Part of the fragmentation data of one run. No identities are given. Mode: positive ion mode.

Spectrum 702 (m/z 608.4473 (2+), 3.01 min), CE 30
m=89.0593 h=100
m=101.0600 h=18
m=101.0962 h=30
m=103.0754 h=53
m=115.0936 h=16
m=127.3015 h=16
m=130.9756 h=19
m=133.0862 h=38
m=145.1223 h=25
m=147.1015 h=26
m=158.1557 h=18
m=159.1373 h=42
m=167.9724 h=17
m=191.1269 h=24
m=214.9241 h=19
m=455.9080 h=18
m=624.4542 h=19

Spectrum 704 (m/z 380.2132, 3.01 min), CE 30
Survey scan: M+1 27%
m=60.0808 h=3
m=88.1119 h=2
m=102.1274 h=100
m=279.0932 h=13

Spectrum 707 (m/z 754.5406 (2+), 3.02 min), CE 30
m=108.1293 h=73
m=108.5233 h=71
m=111.3066 h=67
m=117.0902 h=90
m=133.0855 h=100
m=147.1007 h=83
m=154.6499 h=79
m=190.2924 h=79
m=257.1366 h=81
m=397.2282 h=81
m=484.3143 h=81
m=546.8206 h=85
m=683.7998 h=90
m=882.3929 h=91

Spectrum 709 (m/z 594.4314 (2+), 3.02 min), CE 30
m=83.0846 h=19
m=87.0437 h=19
m=89.0593 h=100
m=92.0107 h=22
m=101.0593 h=20
m=101.0957 h=28
m=103.0751 h=51
m=127.3248 h=23
m=133.0856 h=64
m=144.1007 h=17
m=145.1223 h=28
m=147.1021 h=30
m=159.1371 h=30
m=248.4197 h=19
m=460.4115 h=24
m=633.7416 h=24
m=727.7291 h=24
m=763.8758 h=21

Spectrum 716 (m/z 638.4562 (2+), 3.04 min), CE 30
m=89.0592 h=100
m=103.0750 h=30
m=133.0856 h=37
m=145.1215 h=24
m=147.1013 h=31
m=159.1373 h=30
m=177.1120 h=17
m=203.1622 h=13
m=292.3798 h=13
m=293.9133 h=12
m=354.4005 h=15
m=558.5958 h=13
m=602.8206 h=14

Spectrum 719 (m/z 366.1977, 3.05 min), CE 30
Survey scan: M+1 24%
m=56.4676 h=3
m=69.4575 h=3
m=80.6841 h=3
m=88.1119 h=100
m=88.8012 h=3
m=92.0106 h=10
m=109.2802 h=3
m=279.0932 h=36

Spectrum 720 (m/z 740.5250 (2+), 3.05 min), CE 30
m=103.0754 h=100
m=131.1061 h=41
m=131.9909 h=33
m=133.0855 h=67
m=140.7353 h=34
m=145.1223 h=74
m=147.1012 h=80
m=159.1380 h=83
m=177.2747 h=35
m=189.1460 h=38
m=271.1191 h=42
m=272.0616 h=47
m=481.9476 h=38
m=500.1799 h=39
m=518.3343 h=38
m=838.3973 h=42
m=938.9434 h=40
m=1129.0585 h=46

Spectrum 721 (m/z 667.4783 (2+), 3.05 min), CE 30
m=92.0081 h=30
m=101.0962 h=29
m=101.1472 h=26
m=101.9656 h=22
m=103.0755 h=67
m=104.3886 h=21
m=105.9165 h=23
m=122.6845 h=24
m=133.0856 h=100
m=145.1223 h=32
m=147.1007 h=50
m=159.1382 h=32
m=191.1291 h=30
m=271.6344 h=27
m=1190.4341 h=39

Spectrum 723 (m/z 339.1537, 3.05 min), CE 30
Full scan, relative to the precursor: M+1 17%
m=62.9818 h=100
m=102.9255 h=4
m=172.8394 h=5
m=339.1518 h=37

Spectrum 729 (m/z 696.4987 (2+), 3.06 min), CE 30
m=101.0959 h=46
m=103.0754 h=100
m=120.5899 h=40
m=133.0854 h=83
m=145.1222 h=72
m=147.1013 h=81
m=159.1380 h=82
m=177.1126 h=55
m=204.0420 h=33
m=377.0451 h=35
m=515.5807 h=40
m=538.4523 h=36
m=567.8920 h=46
m=688.0585 h=37

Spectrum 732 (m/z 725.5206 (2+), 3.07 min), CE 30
m=103.0741 h=65
m=112.2457 h=41
m=133.0855 h=100
m=145.1224 h=88
m=198.3557 h=42
m=266.5568 h=44
m=371.2125 h=53
m=611.7615 h=50
m=1092.4888 h=58
m=1388.0851 h=56

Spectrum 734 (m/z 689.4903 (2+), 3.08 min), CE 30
m=101.0592 h=39
m=101.0958 h=29
m=103.0750 h=77
m=113.5874 h=13
m=115.1118 h=27
m=117.7305 h=15
m=131.1061 h=15
m=133.0853 h=100
m=145.1228 h=27
m=147.1013 h=57
m=159.1374 h=38
m=173.1165 h=14
m=177.1118 h=21
m=191.1270 h=31
m=355.3886 h=15

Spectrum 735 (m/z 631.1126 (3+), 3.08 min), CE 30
m=133.0848 h=100
m=145.1215 h=34
m=147.1005 h=55
m=159.1373 h=43
m=177.1107 h=29
m=191.1269 h=54
m=207.3489 h=19
m=216.2205 h=21
m=221.1363 h=26
m=227.1996 h=40
m=261.0709 h=22
m=298.3987 h=22
m=354.0021 h=30
m=696.8000 h=27
m=884.3119 h=29
m=908.9030 h=30
m=1100.1504 h=32
m=1363.4464 h=41

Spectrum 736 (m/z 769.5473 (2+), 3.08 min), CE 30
m=106.8493 h=45
m=133.0856 h=100
m=159.1376 h=74
m=261.5303 h=47
m=395.7007 h=45

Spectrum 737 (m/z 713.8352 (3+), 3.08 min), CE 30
m=166.5783 h=46
m=214.9388 h=53
m=216.2448 h=52
m=223.8051 h=55
m=238.2110 h=54
m=247.3369 h=54
m=292.8980 h=72
m=293.7611 h=63
m=418.4863 h=73
m=692.9896 h=90
m=951.5793 h=94
m=982.1266 h=82
m=1001.3586 h=95
m=2139.1382 h=100

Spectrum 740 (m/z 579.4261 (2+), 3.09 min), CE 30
m=89.0593 h=100
m=92.0098 h=77
m=101.0592 h=21
m=101.0957 h=23
m=103.0751 h=45
m=111.9503 h=17
m=117.2536 h=18
m=133.0857 h=53
m=135.1397 h=17
m=147.1014 h=35
m=159.1366 h=34
m=208.9977 h=18
m=355.3610 h=22

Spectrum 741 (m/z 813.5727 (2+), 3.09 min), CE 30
m=130.6928 h=29
m=133.0849 h=100
m=137.2793 h=25
m=137.5797 h=27
m=145.1215 h=41
m=147.1006 h=47
m=155.5219 h=32
m=180.7422 h=32
m=191.1280 h=44
m=702.9048 h=54
m=843.4387 h=50

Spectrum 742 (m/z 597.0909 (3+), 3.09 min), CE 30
m=133.0854 h=100
m=139.4386 h=24
m=147.1008 h=44
m=149.9248 h=24
m=177.0872 h=72
m=191.1266 h=30
m=281.1685 h=43
m=323.4780 h=37
m=354.4132 h=36
m=545.6461 h=40
m=922.4657 h=48

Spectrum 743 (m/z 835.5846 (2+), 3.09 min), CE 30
m=133.0855 h=100
m=134.4281 h=28
m=143.9671 h=32
m=145.1216 h=41
m=147.1004 h=30
m=153.0096 h=26
m=159.1372 h=62
m=165.0254 h=32
m=330.9896 h=43
m=477.9122 h=46
m=479.7870 h=52
m=557.6497 h=65
m=559.9428 h=49
m=814.4257 h=54
m=1101.7159 h=59
m=1156.3041 h=57

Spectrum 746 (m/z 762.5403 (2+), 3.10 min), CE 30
m=131.1065 h=45
m=133.0856 h=100
m=134.6776 h=36
m=141.2560 h=31
m=145.1216 h=67
m=147.1012 h=62
m=157.7800 h=31
m=159.1375 h=89
m=177.1114 h=40
m=240.4444 h=32
m=493.5003 h=38
m=531.0757 h=36
m=569.5707 h=43
m=1078.8956 h=43

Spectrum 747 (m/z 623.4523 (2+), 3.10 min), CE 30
m=87.0802 h=18
m=89.0595 h=100
m=92.0069 h=39
m=101.0966 h=18
m=119.8998 h=17
m=133.0862 h=40
m=140.2680 h=19
m=145.1223 h=25
m=147.1019 h=25
m=159.1375 h=28
m=241.1743 h=20
m=285.8164 h=19
m=356.6836 h=18
m=366.2212 h=20
m=380.4146 h=18
m=451.0921 h=24
m=504.6221 h=18
m=917.1979 h=21

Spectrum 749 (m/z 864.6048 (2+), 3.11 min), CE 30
m=133.0849 h=94
m=143.8433 h=36
m=145.1208 h=40
m=159.1372 h=61
m=177.1107 h=57
m=177.1259 h=48
m=186.2591 h=46
m=188.9565 h=44
m=233.7812 h=52
m=284.5856 h=57
m=301.1033 h=62
m=1454.3993 h=91
m=1707.9716 h=100

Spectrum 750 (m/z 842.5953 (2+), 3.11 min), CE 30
m=126.7241 h=38
m=133.0849 h=100
m=140.4753 h=38
m=145.1214 h=65
m=147.1016 h=48
m=181.1210 h=42
m=233.7390 h=48
m=240.5755 h=51
m=473.3888 h=84
m=531.2735 h=65
m=1424.1846 h=97

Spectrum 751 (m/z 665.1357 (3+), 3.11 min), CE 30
m=147.1007 h=98
m=155.8958 h=56
m=159.1369 h=57
m=160.8866 h=52
m=173.9396 h=53
m=177.1115 h=61
m=179.9019 h=58
m=191.1268 h=71
m=255.4390 h=69
m=258.3852 h=69
m=551.8889 h=78
m=744.0303 h=88
m=1284.9816 h=100

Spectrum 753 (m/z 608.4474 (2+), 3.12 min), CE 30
m=89.0593 h=100
m=92.0070 h=39
m=92.0118 h=67
m=103.0750 h=67
m=119.6118 h=31
m=133.0851 h=42
m=147.1006 h=39
m=158.7518 h=30
m=257.9508 h=27

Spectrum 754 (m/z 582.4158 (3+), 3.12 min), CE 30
m=123.2978 h=41
m=127.8794 h=41
m=131.7104 h=38
m=133.0850 h=100
m=145.1222 h=53
m=147.1012 h=69
m=178.3813 h=55
m=189.9187 h=59
m=205.1753 h=55

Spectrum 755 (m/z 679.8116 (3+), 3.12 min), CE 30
m=140.0475 h=50
m=145.1210 h=65
m=147.1004 h=83
m=149.1744 h=49
m=161.1155 h=50
m=161.7297 h=53
m=177.1106 h=88
m=184.0735 h=100
m=191.1267 h=85
m=240.1970 h=75
m=276.2745 h=68
m=364.8771 h=76
m=485.6616 h=78
m=553.2304 h=86
m=614.9897 h=79
m=914.6240 h=100
m=919.3376 h=85
m=986.2253 h=96

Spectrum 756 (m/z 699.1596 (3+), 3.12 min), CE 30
m=170.4728 h=44
m=173.0466 h=38
m=254.5801 h=48
m=398.8261 h=62
m=609.7877 h=61
m=611.9741 h=60
m=707.4027 h=79
m=951.9272 h=80
m=1498.0165 h=100
m=1710.3876 h=80

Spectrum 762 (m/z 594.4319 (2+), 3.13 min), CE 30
m=89.0592 h=100
m=92.0060 h=16
m=92.0114 h=47
m=97.7497 h=16
m=101.0593 h=16
m=101.0958 h=18
m=103.0751 h=41
m=120.5273 h=15
m=131.1063 h=18
m=133.0855 h=19
m=145.1217 h=33
m=147.1012 h=41
m=159.1375 h=41
m=189.1454 h=18
m=364.5111 h=19
m=374.1971 h=19
m=729.9106 h=20
m=1084.8740 h=22

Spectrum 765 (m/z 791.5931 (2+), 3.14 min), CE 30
m=117.0906 h=100
m=133.0854 h=64
m=175.1321 h=61
m=238.8716 h=57
m=242.1399 h=56
m=278.8617 h=61
m=340.1526 h=61
m=369.6306 h=61
m=419.8091 h=71
m=433.7531 h=70
m=439.1428 h=84
m=454.4545 h=73
m=614.4736 h=72
m=853.0887 h=73
m=967.3391 h=100
m=1146.6772 h=86
m=1416.2402 h=90
m=1462.6973 h=94

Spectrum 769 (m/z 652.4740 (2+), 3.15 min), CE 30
m=92.0115 h=76
m=103.0746 h=100
m=131.1059 h=61
m=133.0856 h=100
m=145.1222 h=70
m=159.1381 h=66
m=164.9594 h=51
m=190.7776 h=51
m=673.4050 h=64
m=685.6344 h=65
m=791.7531 h=67
m=955.2211 h=58

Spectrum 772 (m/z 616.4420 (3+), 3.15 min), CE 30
m=133.0854 h=98
m=145.1214 h=39
m=147.1005 h=57
m=159.1372 h=100
m=175.1321 h=56
m=177.1114 h=36
m=191.1271 h=55
m=205.1423 h=33
m=228.8465 h=29
m=408.5146 h=37
m=436.8291 h=35
m=496.0773 h=40
m=549.6688 h=37
m=797.0848 h=45
m=855.9857 h=42
m=994.2657 h=44

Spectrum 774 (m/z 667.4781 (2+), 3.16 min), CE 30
m=92.0071 h=45
m=92.0117 h=93
m=101.0596 h=57
m=101.0961 h=67
m=103.0751 h=90
m=133.0856 h=100
m=145.1222 h=46
m=147.1013 h=59
m=157.0991 h=41
m=159.1373 h=78
m=171.9609 h=41
m=177.1113 h=42
m=297.2452 h=42
m=420.7418 h=40
m=702.1382 h=38
m=704.6476 h=45
m=897.8946 h=40
m=1040.5675 h=44

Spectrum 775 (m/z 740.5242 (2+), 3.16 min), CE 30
m=103.0750 h=84
m=108.8283 h=40
m=133.0857 h=100
m=135.3963 h=36
m=143.2953 h=42
m=143.4336 h=42
m=329.2108 h=42
m=383.8015 h=41
m=447.8654 h=41
m=468.4601 h=43
m=537.1878 h=43
m=595.7929 h=45

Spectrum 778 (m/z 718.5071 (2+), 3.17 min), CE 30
m=101.0592 h=30
m=101.0958 h=53
m=103.0751 h=100
m=115.1111 h=40
m=133.0855 h=92
m=147.1006 h=57
m=159.1375 h=99
m=161.1166 h=24
m=177.1115 h=31
m=191.1269 h=52
m=193.9046 h=21
m=272.7678 h=25
m=284.2021 h=23
m=436.1800 h=23
m=914.1236 h=27
m=1064.6965 h=26

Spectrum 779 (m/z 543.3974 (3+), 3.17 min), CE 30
m=133.0849 h=100
m=147.1005 h=86
m=159.1372 h=63
m=184.5710 h=38
m=212.6798 h=42
m=230.8813 h=41
m=233.5815 h=45
m=353.9806 h=55
m=445.2473 h=73
m=482.0444 h=62
m=806.1376 h=71

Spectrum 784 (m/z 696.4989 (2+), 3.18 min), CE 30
m=99.5775 h=51
m=103.0751 h=89
m=108.0093 h=51
m=108.3739 h=51
m=133.0856 h=100
m=145.1223 h=59
m=147.1015 h=68
m=190.7267 h=51
m=191.1269 h=55
m=205.1437 h=57
m=214.8540 h=50
m=284.5291 h=50
m=319.3634 h=49
m=355.3486 h=54
m=374.8641 h=55
m=440.9457 h=59
m=582.8772 h=52
m=954.1723 h=60

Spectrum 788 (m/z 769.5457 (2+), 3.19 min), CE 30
m=133.0856 h=100
m=147.1013 h=53
m=203.1631 h=63
m=210.3515 h=61
m=213.8256 h=57
m=272.1573 h=61
m=802.2015 h=58
m=942.5555 h=65
m=1110.8529 h=81

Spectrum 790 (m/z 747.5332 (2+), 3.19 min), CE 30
m=103.0750 h=100
m=125.2763 h=48
m=126.3629 h=43
m=130.5630 h=46
m=133.0856 h=100
m=133.2717 h=43
m=147.1015 h=63
m=159.1374 h=72
m=165.4464 h=45
m=171.8341 h=49
m=174.0744 h=54
m=174.5576 h=53
m=187.5629 h=55
m=191.1279 h=51
m=636.5255 h=50
m=1091.2819 h=54

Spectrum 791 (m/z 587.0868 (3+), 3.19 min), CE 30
m=124.8548 h=32
m=133.0855 h=77
m=135.2767 h=35
m=147.1012 h=100
m=152.8554 h=34
m=159.1366 h=45
m=177.1108 h=50
m=476.2793 h=62
m=596.7054 h=68
m=773.1254 h=67
m=1177.0531 h=87

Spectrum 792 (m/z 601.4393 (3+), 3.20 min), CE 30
m=133.0854 h=100
m=147.1006 h=75
m=153.6434 h=49
m=159.1372 h=52
m=163.6187 h=42
m=165.6982 h=49
m=182.8739 h=46
m=183.4602 h=41
m=187.3083 h=52
m=215.1063 h=43
m=229.9092 h=49
m=355.9436 h=58
m=604.5248 h=71
m=671.7664 h=79

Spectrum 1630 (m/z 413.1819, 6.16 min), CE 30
m=51.9949 h=3
m=80.1153 h=3
m=85.0984 h=3
m=124.9518 h=6
m=189.0157 h=5
m=283.2231 h=12
m=301.1389 h=15
m=335.2433 h=4
m=367.1757 h=100
m=378.2777 h=3
m=396.6662 h=3

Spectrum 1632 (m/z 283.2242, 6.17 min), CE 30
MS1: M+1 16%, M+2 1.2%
m=53.7145 h=3
m=55.3772 h=3
m=88.5354 h=3
m=103.1864 h=3
m=104.8351 h=3
m=176.3385 h=3
m=283.2246 h=100

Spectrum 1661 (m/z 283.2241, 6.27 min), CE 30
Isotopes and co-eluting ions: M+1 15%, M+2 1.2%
m=72.9820 h=3
m=92.0098 h=7
m=171.1948 h=4
m=256.1643 h=4
m=283.2251 h=100

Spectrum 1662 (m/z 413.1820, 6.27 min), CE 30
m=55.9622 h=2
m=105.8528 h=3
m=124.9518 h=6
m=146.0262 h=3
m=189.0146 h=5
m=283.2246 h=12
m=301.1399 h=15
m=367.1756 h=100

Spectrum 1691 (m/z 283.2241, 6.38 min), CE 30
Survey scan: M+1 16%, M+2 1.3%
m=56.9832 h=3
m=81.0690 h=3
m=155.8383 h=3
m=283.2246 h=100

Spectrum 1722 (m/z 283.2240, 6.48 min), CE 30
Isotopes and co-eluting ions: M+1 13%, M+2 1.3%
m=62.9301 h=3
m=67.9439 h=3
m=139.0751 h=3
m=237.7970 h=3
m=245.1189 h=4
m=270.0739 h=4
m=283.2245 h=100

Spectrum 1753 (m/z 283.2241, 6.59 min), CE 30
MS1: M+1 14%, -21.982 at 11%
m=51.3338 h=5
m=67.1761 h=4
m=89.0597 h=8
m=92.0104 h=6
m=108.7552 h=5
m=164.6503 h=5
m=283.2247 h=100

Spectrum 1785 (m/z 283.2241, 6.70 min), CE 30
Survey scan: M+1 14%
m=71.8960 h=5
m=76.1029 h=6
m=92.0092 h=8
m=196.0410 h=7
m=283.2247 h=100

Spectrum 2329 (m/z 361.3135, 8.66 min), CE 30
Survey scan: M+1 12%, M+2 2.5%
m=87.0402 h=96
m=108.9252 h=87
m=111.0063 h=99
m=257.3073 h=100

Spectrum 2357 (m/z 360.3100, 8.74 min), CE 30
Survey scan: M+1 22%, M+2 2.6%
m=92.0074 h=68
m=92.0114 h=100
m=161.8572 h=76
m=204.2013 h=75

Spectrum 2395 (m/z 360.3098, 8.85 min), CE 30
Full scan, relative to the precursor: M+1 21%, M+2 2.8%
m=92.0090 h=91
m=152.1225 h=100
m=212.9902 h=93

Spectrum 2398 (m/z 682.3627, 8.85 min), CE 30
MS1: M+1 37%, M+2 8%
m=92.0105 h=100
m=134.0436 h=42
m=146.0093 h=44
m=186.8730 h=49
m=456.5015 h=61
m=581.2408 h=72

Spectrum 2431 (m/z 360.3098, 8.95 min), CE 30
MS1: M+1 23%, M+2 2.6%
m=231.8993 h=100
m=279.6895 h=96
m=332.6743 h=97

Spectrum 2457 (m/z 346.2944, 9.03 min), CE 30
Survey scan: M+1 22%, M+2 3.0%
m=52.8120 h=75
m=60.1500 h=83
m=77.3765 h=85
m=83.7644 h=75
m=88.8600 h=82
m=90.2317 h=94
m=92.0079 h=99
m=93.2947 h=84
m=94.7859 h=80
m=96.4052 h=90
m=96.7095 h=82
m=102.9602 h=84
m=107.2100 h=90
m=108.6804 h=98
m=174.6847 h=86
m=272.0810 h=100

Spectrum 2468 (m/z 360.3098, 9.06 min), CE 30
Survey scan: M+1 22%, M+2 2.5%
m=52.3469 h=57
m=74.7352 h=67
m=92.0088 h=100
m=108.8348 h=68
m=111.1985 h=67
m=113.6425 h=63
m=127.2296 h=65
m=302.8517 h=81

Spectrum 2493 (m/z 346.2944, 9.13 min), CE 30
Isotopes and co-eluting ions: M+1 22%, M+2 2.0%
m=60.1839 h=65
m=63.2413 h=72
m=71.1371 h=77
m=76.2386 h=85
m=76.3322 h=86
m=97.3436 h=100
m=97.8092 h=100
m=215.3219 h=95
m=215.3889 h=98

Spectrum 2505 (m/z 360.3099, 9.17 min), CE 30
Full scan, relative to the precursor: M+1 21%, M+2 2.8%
m=102.9586 h=73
m=139.8779 h=68
m=214.8311 h=79
m=308.3190 h=91
m=320.6985 h=100

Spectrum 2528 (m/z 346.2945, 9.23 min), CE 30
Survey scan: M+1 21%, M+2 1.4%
m=50.9811 h=95
m=53.3063 h=100
m=53.6400 h=82
m=56.6874 h=71
m=60.0767 h=82
m=67.6835 h=86
m=69.3701 h=87
m=70.4833 h=93
m=89.1135 h=92

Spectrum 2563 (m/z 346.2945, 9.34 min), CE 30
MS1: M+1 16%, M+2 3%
m=52.8379 h=74
m=63.3290 h=76
m=65.8489 h=69
m=88.4403 h=81
m=92.0088 h=100
m=166.5704 h=93
m=174.3338 h=90
m=198.0585 h=87
m=210.5627 h=81

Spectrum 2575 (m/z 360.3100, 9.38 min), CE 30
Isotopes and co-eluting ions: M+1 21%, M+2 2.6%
m=52.0967 h=82
m=71.3855 h=93
m=92.5464 h=100
m=125.7455 h=95

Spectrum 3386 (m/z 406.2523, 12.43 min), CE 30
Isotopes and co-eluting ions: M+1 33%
m=52.0592 h=2
m=56.9401 h=2
m=391.2228 h=4
m=406.2504 h=100

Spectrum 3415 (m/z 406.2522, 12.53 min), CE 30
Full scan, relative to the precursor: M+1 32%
m=91.0535 h=3
m=199.8249 h=3
m=333.2742 h=3
m=391.2254 h=9
m=406.2506 h=100

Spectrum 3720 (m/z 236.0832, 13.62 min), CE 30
m=51.3338 h=3
m=58.2633 h=3
m=67.1975 h=3
m=67.9662 h=3
m=92.0101 h=5
m=96.6952 h=4
m=236.0823 h=100

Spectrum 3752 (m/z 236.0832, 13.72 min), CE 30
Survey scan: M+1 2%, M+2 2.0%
m=65.9890 h=3
m=92.0076 h=4
m=100.9596 h=3
m=123.9216 h=4
m=236.0828 h=100

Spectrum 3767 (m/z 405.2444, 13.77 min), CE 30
m=98.9690 h=2
m=244.1722 h=2
m=355.4279 h=2
m=390.2199 h=100
m=405.2433 h=20

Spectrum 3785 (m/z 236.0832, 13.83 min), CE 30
m=111.1207 h=3
m=121.9534 h=4
m=236.0833 h=100

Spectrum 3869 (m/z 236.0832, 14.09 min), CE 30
m=60.0362 h=5
m=73.0706 h=6
m=92.0093 h=6
m=173.8316 h=6
m=208.2382 h=7
m=236.0832 h=100

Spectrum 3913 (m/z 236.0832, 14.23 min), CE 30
m=92.0075 h=10
m=92.0119 h=7
m=147.1522 h=7
m=236.0825 h=100

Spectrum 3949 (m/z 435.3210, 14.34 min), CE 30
m=51.5332 h=65
m=51.5579 h=72
m=67.1609 h=78
m=77.4903 h=96
m=83.1718 h=87
m=85.1244 h=82
m=92.0105 h=100
m=129.8751 h=91
m=218.5462 h=91

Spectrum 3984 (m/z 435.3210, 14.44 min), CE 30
m=79.6773 h=77
m=81.3431 h=81
m=83.2094 h=92
m=88.4589 h=89
m=89.0589 h=74
m=96.9011 h=85
m=103.2050 h=86
m=122.4652 h=85
m=142.9650 h=100
m=228.3008 h=100
m=243.4420 h=80
m=265.4915 h=89

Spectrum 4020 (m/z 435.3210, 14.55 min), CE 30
m=89.0596 h=84
m=92.0109 h=90
m=92.9235 h=92
m=228.9854 h=100

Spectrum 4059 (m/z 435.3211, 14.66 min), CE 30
m=55.7093 h=72
m=59.3129 h=81
m=75.7926 h=89
m=88.8056 h=86
m=105.9867 h=86
m=120.7483 h=85
m=129.5067 h=84
m=227.7492 h=91
m=363.7221 h=100

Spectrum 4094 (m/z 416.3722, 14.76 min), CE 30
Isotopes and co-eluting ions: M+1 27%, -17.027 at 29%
m=69.8861 h=82
m=70.8961 h=86
m=80.9004 h=96
m=83.9777 h=81
m=92.0087 h=92
m=194.7679 h=95
m=387.0655 h=100

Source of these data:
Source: Mus musculus
Instrument: Thermo Q Exactive Orbitrap
Treatment: branched-chain fatty acid mix (iso-FA 16:0, iso-FA 17:0, anteiso-FA 17:0)
Time: 96 h
Dose: 100 uM
Strain: 3T3-L1
Genotype: wild type
Material: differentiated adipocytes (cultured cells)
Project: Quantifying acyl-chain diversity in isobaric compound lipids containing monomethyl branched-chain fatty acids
